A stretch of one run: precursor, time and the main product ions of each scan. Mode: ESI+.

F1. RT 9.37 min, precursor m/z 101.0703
strong (>30%): 101.0711

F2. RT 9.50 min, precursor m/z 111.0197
strong (>30%): 88.0033 97.0101 100.0138
medium (5-30%): 79.9977

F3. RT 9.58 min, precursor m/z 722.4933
strong (>30%): 495.2666 663.4547 685.4382 686.4374
medium (5-30%): 251.0464 327.0771 383.1342 439.2050 440.2042 496.2705 497.2764 551.3258 607.3894 608.3960 664.4576
weak (<5%): 328.0818 384.1472 665.4623

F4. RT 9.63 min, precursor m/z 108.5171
strong (>30%): 92.0512

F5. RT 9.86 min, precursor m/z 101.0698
strong (>30%): 101.0697

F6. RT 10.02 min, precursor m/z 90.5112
strong (>30%): 78.0029 79.0026 84.0012 87.0082 88.0073

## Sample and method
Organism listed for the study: Homo sapiens
MS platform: maXis
Study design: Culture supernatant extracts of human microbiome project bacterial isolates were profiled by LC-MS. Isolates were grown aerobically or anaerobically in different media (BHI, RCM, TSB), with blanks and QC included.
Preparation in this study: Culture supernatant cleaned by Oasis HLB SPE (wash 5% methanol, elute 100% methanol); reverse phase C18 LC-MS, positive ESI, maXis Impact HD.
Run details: setting: anaerobic; method: C18 reverse phase, positive ESI, maXis Impact HD; material: culture supernatant; medium: brain heart infusion broth; strain: Coprobacillus sp. D6 (29 1); extract: SPE, 100% methanol elution
Project: HMP cultures full set
MassIVE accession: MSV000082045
